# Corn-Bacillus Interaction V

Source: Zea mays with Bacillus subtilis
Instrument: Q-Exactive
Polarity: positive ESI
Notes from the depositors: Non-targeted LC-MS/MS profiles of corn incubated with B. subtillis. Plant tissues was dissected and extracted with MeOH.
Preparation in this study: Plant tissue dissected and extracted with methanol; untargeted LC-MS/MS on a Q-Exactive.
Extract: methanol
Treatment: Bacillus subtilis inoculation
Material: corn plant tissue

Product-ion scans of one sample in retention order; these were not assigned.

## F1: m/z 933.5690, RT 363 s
81.0706 48
83.0865 105
95.0862 49
117.0919 43
253.1376 124
266.0698 37
313.2738 175
337.2791 39
384.1778 37
412.1666 372
413.1774 128
444.1909 249
445.2018 44
462.2081 38
517.2007 40
519.2463 110
535.2460 123
545.2321 115
547.2370 45
549.2217 37
550.2306 81
563.2292 999
564.2321 489
573.2210 49
591.2247 373
592.2255 191
605.2518 119
606.2498 38
623.2511 964
624.2563 379
625.2665 48
637.2734 45
639.2589 51
655.2771 315
656.2830 213
657.2931 37

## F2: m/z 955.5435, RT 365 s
513.1774 622
514.1786 290
515.1791 80
523.1566 404
524.1587 210
525.1639 70
550.1880 41
551.1927 96
552.1935 51
555.1880 999
556.1906 546
557.1900 149
567.1865 41
572.1910 505
573.1943 290
574.1940 97
595.1823 65
596.1915 47
609.1997 63
610.2012 52
617.2291 38
627.2093 943
628.2119 526
629.2107 160
645.2198 607
646.2228 318
647.2216 94
677.2468 271
678.2499 173
679.2490 46
955.5416 41

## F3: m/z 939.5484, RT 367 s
497.1823 165
498.1838 75
524.1666 46
556.1960 999
557.1984 520
558.1968 155
569.2037 73
570.2064 49
587.2141 31
597.2010 47
598.2049 31
629.2252 916
630.2277 556
631.2261 179
661.2520 171
662.2545 108
663.2501 33

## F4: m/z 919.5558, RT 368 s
253.1339 154
400.1750 73
521.2175 250
522.2204 144
535.2363 100
537.2469 110
539.2295 213
540.2428 92
547.2355 104
549.2582 111
551.2697 209
552.2748 107
553.2221 109
563.2254 101
565.2448 170
566.2583 83
567.2672 150
568.2548 103
581.2407 242
582.2525 97
593.2418 552
595.2664 82
597.2500 81
599.2596 79
609.2339 197
610.2408 121
623.2641 93
624.2636 81
627.2471 312
628.2599 90
639.2456 277
640.2509 366
641.2602 999
642.2629 331
643.2769 512
919.5601 109

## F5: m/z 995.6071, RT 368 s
83.0863 99
224.0959 246
226.1483 100
269.1326 98
281.1323 79
283.1482 186
342.1700 181
370.1646 311
388.1816 276
402.1891 213
416.1745 211
428.1624 434
429.1729 193
430.1827 96
434.1815 434
446.1751 86
460.1903 78
490.2485 86
535.2360 78
547.2078 111
561.2238 309
562.2261 88
577.2524 114
579.2368 83
589.2197 87
593.2466 233
603.2297 100
621.2350 999
622.2387 462
637.2404 103
652.2572 111
653.2614 789
654.2606 360
685.2845 113
931.5765 216
932.5819 195

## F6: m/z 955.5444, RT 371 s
513.1773 671
514.1799 333
515.1771 96
522.1939 35
523.1559 436
524.1592 235
525.1624 77
550.1862 41
551.1924 104
552.1953 53
555.1881 999
556.1907 507
557.1893 154
567.1897 40
568.1919 35
572.1909 481
573.1941 339
574.1939 114
595.1826 54
596.1931 44
609.1994 83
610.2018 53
617.2288 41
627.2094 882
628.2119 503
629.2111 145
645.2197 575
646.2224 348
647.2204 102
677.2462 237
678.2495 156
679.2511 52
955.5400 37

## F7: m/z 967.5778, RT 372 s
311.1434 168
371.1677 155
424.2337 183
481.2298 68
483.2392 65
497.2614 210
498.2616 256
523.1682 86
523.2444 66
524.2451 78
525.2592 221
526.2598 71
541.2462 372
542.2518 427
543.2639 160
553.2539 77
555.1870 491
583.2537 168
584.2734 209
585.2704 459
586.2872 218
611.2615 179
614.2495 66
627.2070 498
629.2706 200
630.2723 90
639.2543 82
659.2556 224
671.2800 160
688.2742 500
689.2797 405
690.2994 154
691.2847 169
949.5873 150
950.5938 168
967.5765 999

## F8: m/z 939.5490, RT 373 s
497.1815 169
498.1842 74
524.1665 45
527.2064 58
556.1959 999
557.1982 554
558.1968 159
569.2035 77
570.2059 49
587.2131 34
597.2007 46
598.2027 31
601.2302 70
602.2332 72
603.2319 41
629.2249 756
630.2274 439
631.2255 123
661.2513 135
662.2540 84
663.2493 32

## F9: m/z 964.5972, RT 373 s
83.0861 43
511.2399 83
539.2378 91
553.2490 78
559.2446 87
567.2400 94
571.2584 170
581.2403 999
582.2440 397
585.2217 47
593.2495 41
594.2543 82
595.2601 70
599.2485 603
600.2530 283
603.2357 76
604.2404 77
611.2559 73
621.2355 130
622.2487 73
623.2524 77
635.2531 307
636.2545 245
637.2653 97
641.2705 72
653.2617 544
654.2639 373
655.2599 150
685.2819 139
686.2922 117
859.5355 362
860.5386 234
861.5518 40
877.5489 201
878.5582 135
932.5793 77

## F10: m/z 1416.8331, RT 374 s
497.1803 122
498.1940 59
556.1960 999
557.1984 673
558.1962 247
569.2139 57
570.2137 57
597.2053 38
598.2134 30
629.1266 36
629.2244 905
630.2280 739
631.2263 304
661.2541 122
662.2557 107
663.2622 67
940.5559 33

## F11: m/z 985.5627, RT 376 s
91.0579 47
499.2176 37
509.2198 338
510.2298 93
531.2102 43
543.1926 35
544.1974 72
555.2103 40
566.1973 60
567.2062 37
581.2164 327
582.2235 159
585.1979 231
586.2018 153
599.2307 37
602.2126 84
603.2084 148
604.2202 40
609.2449 36
613.2471 37
625.2069 42
631.2525 260
632.2724 86
643.2214 34
657.2300 921
658.2338 483
659.2415 132
675.2420 999
676.2467 481
677.2618 107
689.2722 40
707.2513 287
708.2700 135
709.2700 37
953.5580 80
985.5669 233

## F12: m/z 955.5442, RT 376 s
513.1774 702
514.1791 338
515.1776 87
522.1962 34
523.1562 428
524.1586 202
525.1618 72
550.1825 39
551.1923 92
552.1939 40
555.1881 919
556.1909 468
557.1889 146
567.1907 47
572.1907 465
573.1945 298
574.1943 84
595.1827 49
596.1898 38
609.1986 70
610.2041 35
617.2263 48
627.2094 999
628.2120 554
629.2114 188
645.2198 746
646.2226 412
647.2230 124
677.2457 320
678.2492 186
679.2452 54
955.5435 36

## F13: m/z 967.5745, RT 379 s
311.1450 268
371.1650 196
497.2642 238
498.2682 252
523.1727 248
524.2490 122
525.2553 220
540.2375 158
541.2473 412
542.2504 388
543.2625 116
555.1874 999
583.2637 232
584.2701 327
585.2700 646
586.2859 231
611.2579 264
627.2112 971
628.2717 113
629.2704 301
637.2659 200
638.2638 197
639.2632 228
653.2672 119
655.2724 203
656.2756 243
659.2342 525
671.2862 330
672.2910 120
688.2734 417
689.2822 538
690.2980 115
691.2798 297
949.5722 453
950.5746 485
967.5812 629

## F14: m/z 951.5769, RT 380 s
83.0861 73
100.0680 54
117.0922 81
191.9312 52
192.8723 62
312.8380 64
404.1319 58
448.1969 92
480.2215 101
481.2292 65
510.8903 57
520.2426 62
537.2244 106
538.2338 307
539.2313 509
540.2394 110
541.2449 64
580.2380 91
581.2477 113
585.2737 82
587.1029 65
595.2642 77
597.2354 999
598.2400 516
599.2507 104
613.2744 89
614.2802 75
641.2654 108
643.2012 475
672.2897 204
673.2935 286
675.2386 227
861.7577 72
919.5644 170
920.5899 65

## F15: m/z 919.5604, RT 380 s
465.2387 101
466.2392 134
503.2452 274
504.2492 453
505.2563 144
522.2642 201
547.2419 104
548.2473 104
552.2776 99
553.2767 144
565.2473 184
566.2475 277
567.2513 147
571.2548 196
579.2634 217
580.2654 330
581.2402 999
582.2416 427
593.2507 117
599.2488 581
600.2537 274
607.2529 203
608.2572 223
609.2698 102
639.2945 108
640.2861 367
641.2725 389
642.2874 124
643.2814 140
859.5372 380
860.5407 315
877.5436 183
878.5650 114
886.5571 287
887.5574 206
919.5709 365

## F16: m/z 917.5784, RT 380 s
465.2300 272
466.2303 92
477.2649 106
479.2471 101
480.2510 144
491.2073 107
503.2448 999
504.2480 431
505.2477 71
520.2494 81
521.2555 343
522.2602 124
535.2740 90
537.2512 75
547.2343 260
548.2395 131
552.2735 338
553.2806 143
565.2451 692
566.2485 265
579.2610 747
580.2657 444
581.2575 282
599.2510 204
606.2480 166
607.2552 547
608.2598 190
639.2849 681
640.2867 319
641.2774 110
858.5609 131
859.5411 186
885.5530 451
886.5571 385
887.5656 75
917.5785 307

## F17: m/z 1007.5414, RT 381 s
117.0919 36
408.0481 35
497.1922 149
498.1909 44
514.1870 38
525.2216 59
526.2273 121
527.2306 37
555.1978 35
556.1959 999
557.1978 415
558.1973 78
570.2157 36
571.2115 37
601.2325 296
602.2306 338
603.2430 173
607.2244 33
629.2258 576
630.2275 435
631.2355 70
636.3743 34
661.2624 124
662.2626 59
838.6403 414
839.6434 354
840.6597 163

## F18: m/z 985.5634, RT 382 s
91.0580 52
300.0658 50
359.0332 33
360.0338 37
543.1943 44
549.2555 60
551.1893 32
553.1783 45
566.1978 56
581.2172 349
582.2331 164
585.1978 295
586.2033 187
599.2363 45
601.2285 50
602.2127 98
603.2191 159
604.2187 51
625.2067 40
629.2256 74
630.2429 108
631.2549 265
632.2697 124
633.2390 31
657.2304 880
658.2357 387
659.2355 99
660.2260 46
675.2425 999
676.2438 412
677.2495 56
707.2658 232
708.2800 98
953.5624 117
954.5639 58
985.5612 292

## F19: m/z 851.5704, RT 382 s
80.0557 56
91.0584 52
117.0920 94
167.0747 46
182.1760 51
200.1766 59
224.2639 53
239.1215 76
253.1382 249
346.1957 60
358.1595 112
374.1908 65
376.1721 90
389.1776 109
390.1823 546
391.1922 58
404.1975 999
405.2018 636
406.2126 76
522.2337 102
523.2343 548
524.2434 101
525.2260 83
526.6777 57
539.2392 64
541.2448 943
542.2465 420
557.2496 107
558.2554 73
572.2737 255
573.2714 967
574.2763 389
646.4298 68

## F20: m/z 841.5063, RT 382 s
81.0708 36
85.9420 32
95.0863 42
102.0686 38
117.0920 134
119.0872 45
124.0170 31
188.9854 38
257.1346 33
265.3034 34
313.2737 37
353.2730 161
377.2735 59
390.0636 40
431.0020 36
447.5068 39
524.8281 35
579.2852 42
615.4962 999
616.4996 452
662.6168 52
680.6289 42

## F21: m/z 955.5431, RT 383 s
513.1772 582
514.1792 279
515.1795 72
523.1747 332
524.1780 167
525.1777 60
550.1865 34
551.1922 90
552.1953 63
555.1881 999
556.1905 498
557.1890 154
567.1866 44
568.2018 32
572.1909 528
573.1945 350
574.1948 118
595.1841 62
596.1975 35
609.2000 90
610.2031 53
627.2094 829
628.2115 495
629.2112 161
645.2194 620
646.2226 366
647.2203 101
677.2466 250
678.2505 180
679.2469 36

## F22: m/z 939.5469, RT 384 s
469.1875 52
470.1906 34
497.1816 171
498.1835 90
513.1766 112
514.1797 96
515.1792 54
524.1630 34
525.2153 231
526.2169 206
527.2126 123
528.2004 44
543.2251 42
555.1879 140
556.1956 999
557.1973 538
558.1967 134
569.2043 74
570.2075 47
574.2479 42
586.2067 31
587.2067 43
597.1995 38
601.2302 688
602.2327 662
603.2315 369
604.2336 57
628.2172 57
629.2251 962
630.2275 561
631.2270 154
660.2416 40
661.2502 149
662.2509 82

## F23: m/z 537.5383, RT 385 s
281.2950 323
282.2494 47
282.2838 999
283.2819 206
299.3058 215
300.3138 66
537.5349 78

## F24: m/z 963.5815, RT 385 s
83.0864 60
297.1646 58
529.2323 72
548.2058 129
549.2032 68
551.2367 70
560.2440 55
565.2572 55
579.2291 144
580.2266 301
581.2323 467
582.2309 76
593.2458 134
599.2609 134
603.2241 249
604.2395 140
611.2610 66
621.2473 189
622.2506 120
623.2265 143
624.2176 237
625.2109 278
626.2247 65
635.2507 737
636.2600 335
652.2321 176
653.2665 999
654.2694 386
655.2704 56
684.2411 205
685.2946 305
686.3043 68
859.5466 74
877.5545 68
913.5638 65
931.5831 143

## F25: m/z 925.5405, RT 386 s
81.0704 35
91.0582 85
101.0427 39
107.0862 40
117.0920 54
131.1015 40
165.0932 41
244.0970 36
256.0383 39
285.0128 59
286.0174 41
299.0651 52
355.0762 54
356.0746 59
403.2394 37
478.7272 43
497.1897 62
498.1925 61
521.2605 83
528.6090 46
553.2291 61
556.1969 653
557.1997 294
558.2010 54
562.2152 47
571.2328 999
572.2364 417
629.2245 388
630.2315 343
647.2679 178
649.2148 322
831.0035 48

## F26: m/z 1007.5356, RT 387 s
497.1829 121
498.1978 63
556.1960 999
557.1987 510
558.1945 116
569.2144 66
575.2017 30
576.2020 32
601.2316 188
602.2332 169
603.2422 97
607.2213 56
629.2243 658
630.2275 395
631.2249 106
661.2478 154
662.2650 79
838.6393 186
839.6471 131
840.6594 69

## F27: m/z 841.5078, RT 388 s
102.0687 35
117.0923 33
262.2552 30
353.2728 81
377.2724 91
579.2929 92
615.4970 999
616.4998 471
617.5167 35
662.6245 88
841.5145 69

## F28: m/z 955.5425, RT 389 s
484.1477 41
513.1775 787
514.1796 371
515.1782 97
522.1966 44
523.1749 400
524.1769 227
525.1685 63
531.1955 46
550.1951 41
551.1913 129
552.1923 55
555.1879 999
556.1911 457
557.1898 118
567.2004 44
572.1906 583
573.1943 386
574.1969 135
595.1837 70
596.2096 44
609.2014 106
610.2139 42
617.2366 35
627.2094 897
628.2119 592
629.2099 171
645.2199 661
646.2224 387
647.2212 140
677.2468 317
678.2486 202
679.2458 70
820.6462 31

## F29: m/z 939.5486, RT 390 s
497.1817 171
498.1847 81
524.1656 35
556.1959 999
557.1983 539
558.1968 155
569.2037 76
570.2060 38
597.2016 36
601.2307 45
602.2325 37
629.2250 644
630.2275 379
631.2261 112
661.2508 85
662.2541 49

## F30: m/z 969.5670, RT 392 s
117.0920 34
181.9404 33
504.5670 34
523.1726 434
524.1749 253
525.1799 47
527.2031 141
528.2015 46
551.2086 42
555.1878 999
556.1900 602
557.2012 164
573.2040 41
581.2520 41
586.2068 244
587.2201 118
595.1902 37
626.2503 33
627.2100 799
628.2094 418
629.2260 139
641.2748 42
659.2379 266
660.2483 113
691.2891 132
692.2861 123
693.2596 41

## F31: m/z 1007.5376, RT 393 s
497.1810 120
498.1922 61
556.1964 999
557.1983 559
558.1969 175
569.2168 93
575.2044 58
607.2279 77
629.2256 786
630.2284 405
631.2274 153
651.2134 55
661.2518 137
662.2666 91

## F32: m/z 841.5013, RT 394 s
80.0554 31
81.0706 35
102.0686 54
115.0767 33
117.0922 59
124.0820 59
146.0953 49
221.0849 45
249.0796 60
262.2528 477
277.0737 37
280.2671 37
295.0861 31
353.2742 137
354.2743 32
369.1617 38
377.2723 46
449.8564 31
579.2928 52
600.5848 158
615.4964 999
616.4988 483
617.5089 43
618.5868 39
662.6150 56

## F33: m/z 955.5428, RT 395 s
513.1774 731
514.1791 373
515.1760 87
522.1985 39
523.1748 391
524.1785 176
525.1761 47
531.1962 39
550.1971 53
551.1915 128
552.2070 47
555.1878 999
556.1903 553
557.1898 143
567.1920 57
568.2042 45
572.1907 675
573.1942 458
574.1955 157
577.1860 45
595.1855 65
596.2072 39
609.1973 113
610.2151 49
627.2096 860
628.2119 523
629.2111 178
645.2198 756
646.2225 461
647.2236 134
677.2469 315
678.2479 212
679.2472 56
820.6277 292
821.6285 99

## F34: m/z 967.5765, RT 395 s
311.1441 258
339.1388 102
371.1652 120
423.2277 128
424.2335 273
425.2352 96
483.2463 229
497.2563 536
498.2634 402
523.1625 468
523.2443 99
525.2554 107
540.2444 221
541.2443 539
542.2534 616
543.2647 234
555.1873 999
569.2453 121
583.2639 254
584.2619 662
585.2723 633
586.2087 105
586.2913 194
597.2380 100
611.2628 332
627.2099 837
629.2712 116
639.2601 210
659.2521 335
671.2672 408
672.2833 103
688.2758 393
689.2784 381
949.5652 482
950.5722 411
967.5789 619

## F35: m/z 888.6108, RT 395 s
104.9932 30
495.2488 37
523.2446 51
531.2405 68
532.2546 36
549.2500 78
550.2598 52
591.2701 59
592.2637 68
608.2720 48
609.2693 130
610.2684 83
820.6277 999
821.6315 693
822.6373 111

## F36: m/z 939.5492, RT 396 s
497.1817 154
498.1847 76
524.1666 34
556.1961 999
557.1985 536
558.1970 149
569.2036 73
570.2061 41
597.2017 36
629.2251 895
630.2277 519
631.2260 147
661.2509 103
662.2540 60

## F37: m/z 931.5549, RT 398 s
81.0705 33
83.0865 41
335.1888 54
415.1610 126
416.1599 34
487.2220 39
501.1976 33
503.2173 51
505.2359 31
514.2099 105
515.2117 80
516.2227 51
517.2319 122
529.1982 44
533.2245 41
543.2111 92
544.2194 110
545.2279 126
547.2113 36
560.2177 133
561.2130 321
562.2273 154
565.2559 95
588.2084 107
589.2028 166
607.2585 55
620.2269 999
621.2341 889
622.2376 272
623.2618 42
654.2732 32
863.5085 56
864.5108 50
899.5312 353
900.5341 231
901.5484 45

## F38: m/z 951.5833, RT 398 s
83.0866 33
89.0607 33
117.0921 36
480.2218 55
508.2193 35
511.2392 61
526.2626 37
537.2239 65
538.2220 365
539.2256 329
540.2375 45
548.2138 34
553.2524 112
554.2521 59
567.2117 149
571.2525 57
580.2420 105
581.2385 68
583.2042 43
595.2650 50
597.2361 426
598.2374 241
599.2314 248
602.2252 156
613.2719 123
615.2325 126
623.2528 46
641.2717 129
643.2175 999
672.2803 71
673.2859 82
675.2535 141
919.5862 48
921.5170 340
951.5917 206

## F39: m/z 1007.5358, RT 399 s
406.1940 61
497.1836 114
498.1928 60
556.1966 999
557.1989 528
558.1984 163
569.2123 47
575.2040 48
576.2122 50
607.2269 68
629.2255 811
630.2281 473
631.2272 138
661.2528 127
662.2557 80

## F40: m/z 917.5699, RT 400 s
87.1001 35
90.9773 33
95.0865 62
109.1214 37
142.1720 36
344.1966 36
479.2531 49
493.2681 67
503.2533 199
508.2696 41
511.2423 41
528.7692 51
537.2591 67
547.2440 45
551.2664 999
552.2714 657
553.2861 183
556.1693 38
565.2443 251
597.2366 54
607.2663 171
621.2507 137
637.2167 39
639.2710 270
640.2921 156
